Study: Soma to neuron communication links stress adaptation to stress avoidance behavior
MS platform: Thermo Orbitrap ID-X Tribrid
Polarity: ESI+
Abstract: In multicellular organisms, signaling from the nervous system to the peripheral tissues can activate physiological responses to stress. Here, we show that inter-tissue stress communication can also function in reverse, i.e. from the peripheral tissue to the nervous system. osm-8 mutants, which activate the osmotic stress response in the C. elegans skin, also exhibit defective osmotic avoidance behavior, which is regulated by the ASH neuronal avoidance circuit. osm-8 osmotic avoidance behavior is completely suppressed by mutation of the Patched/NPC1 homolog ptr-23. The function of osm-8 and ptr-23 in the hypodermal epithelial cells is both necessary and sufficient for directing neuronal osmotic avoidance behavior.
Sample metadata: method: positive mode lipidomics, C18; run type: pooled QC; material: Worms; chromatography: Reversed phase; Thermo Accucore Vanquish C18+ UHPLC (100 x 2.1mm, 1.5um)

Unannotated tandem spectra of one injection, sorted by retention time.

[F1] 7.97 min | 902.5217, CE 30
252.7617  55
293.6999  46
333.7203  49
392.1793  41
411.1428  44
491.5167  46
502.3322  50
612.5062  45
842.5015  100
902.5283  75

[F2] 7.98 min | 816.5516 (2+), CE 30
184.0731  100
185.0761  2
816.5580  3

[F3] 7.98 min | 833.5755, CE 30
124.9996  3
184.0516  3
184.0731  100
185.0765  26
186.0771  16
187.0798  2
502.3294  7
503.3342  2
524.3171  8
525.3123  3

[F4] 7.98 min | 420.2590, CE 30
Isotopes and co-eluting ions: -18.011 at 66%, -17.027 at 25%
67.4755  76
77.5039  100
77.8258  95
116.3723  80
398.5332  91

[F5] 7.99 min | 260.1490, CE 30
66.3937  87
78.0154  100
84.0201  95
133.1050  88

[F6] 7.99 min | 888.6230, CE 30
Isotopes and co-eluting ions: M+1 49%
95.7308  13
109.5800  11
113.3640  12
184.0733  100
315.4508  13
714.0192  13

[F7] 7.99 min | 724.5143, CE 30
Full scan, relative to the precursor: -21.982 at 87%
119.0855  100
119.9259  27
237.8438  28
244.0344  26
302.1943  28
314.2277  28
456.2833  32
674.7214  29

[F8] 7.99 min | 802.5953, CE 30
86.0963  4
184.0519  4
184.0731  100
436.2475  2
725.6365  2

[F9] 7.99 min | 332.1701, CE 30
57.2923  93
57.5234  84
63.3878  100
63.5311  95
64.3714  88
68.9409  83
79.9485  91
267.1518  94

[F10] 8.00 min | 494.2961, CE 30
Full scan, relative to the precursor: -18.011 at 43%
57.9100  97
62.1399  88
71.7500  89
122.2409  100
125.2975  79
128.4284  91
341.1673  94

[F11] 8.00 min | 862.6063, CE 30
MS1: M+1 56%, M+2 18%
184.0733  100
804.5537  5

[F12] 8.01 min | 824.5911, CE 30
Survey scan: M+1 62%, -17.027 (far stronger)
124.9996  3
134.0988  3
184.0521  5
184.0731  100
222.9926  4
502.3255  3
524.3158  4
705.0148  3
766.5476  4

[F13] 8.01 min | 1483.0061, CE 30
180.9314  3
184.0731  100
185.0760  5
254.8028  3
279.0758  3
306.8383  3
323.6880  3
334.3327  3
620.9385  3
699.6359  3

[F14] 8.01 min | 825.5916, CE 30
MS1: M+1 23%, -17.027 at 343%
146.9816  51
184.0731  25
185.0777  3
337.2742  5
487.2220  4
621.4870  9
643.4688  100
767.4593  24

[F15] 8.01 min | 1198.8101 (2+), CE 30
184.0730  100
198.0903  6
215.2979  5
301.2892  6
524.3154  11
527.7308  5
605.4531  5
623.9977  5
643.4709  21
644.4748  9
767.4637  14
804.5517  8
826.5369  12

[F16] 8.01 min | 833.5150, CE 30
125.0002  5
184.0731  100
185.0766  28
186.0777  16
502.3305  3
524.3135  4

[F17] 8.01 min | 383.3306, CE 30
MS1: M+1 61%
52.3177  29
99.2816  24
160.4779  26
171.9338  26
232.6904  27
276.6289  27
383.3293  100

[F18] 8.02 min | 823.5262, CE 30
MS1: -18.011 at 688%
86.0966  21
91.0324  16
184.0729  100
250.0719  20
502.3282  33
524.3145  58
633.7335  16

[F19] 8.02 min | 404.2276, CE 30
50.3530  99
73.7093  89
74.3361  85
101.5613  93
108.9404  100
139.0103  81
248.2680  86

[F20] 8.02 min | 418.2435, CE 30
50.5672  96
60.5752  81
60.7409  100
83.8088  96

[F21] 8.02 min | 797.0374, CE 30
86.0964  15
146.9823  13
149.8067  5
184.0732  100
200.2333  4
297.1318  4
305.3139  4
381.2447  4
524.3154  10
605.4551  11
606.4582  5
643.4665  12

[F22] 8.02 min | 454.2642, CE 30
54.0594  100
66.6320  99
100.3227  99
162.6369  99
275.1492  90

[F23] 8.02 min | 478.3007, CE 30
151.0113  93
243.9166  87
273.9115  100
293.0543  84
298.9478  90

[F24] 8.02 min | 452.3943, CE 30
91.0677  82
154.3582  100
178.6490  93
366.9588  95

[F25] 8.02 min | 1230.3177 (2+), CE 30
184.0732  100
207.0249  18
301.4763  15
307.3946  18
643.4703  49
644.4735  23
645.4778  31
826.5242  23
827.5566  21

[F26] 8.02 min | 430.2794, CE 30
60.1867  89
79.2757  86
154.7022  100
212.4179  88
396.5902  90

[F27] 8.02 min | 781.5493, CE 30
152.8683  17
184.0734  100
185.0758  22
185.8237  16
186.0801  21
349.4310  17

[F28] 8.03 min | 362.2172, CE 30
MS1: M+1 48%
63.1973  81
100.5378  74
106.8680  78
167.8951  79
276.1647  100

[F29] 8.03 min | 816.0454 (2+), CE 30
184.0731  100
524.3135  2
643.4673  5

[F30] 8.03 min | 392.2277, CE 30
97.0906  8
149.0230  100
150.0261  38
167.0341  16
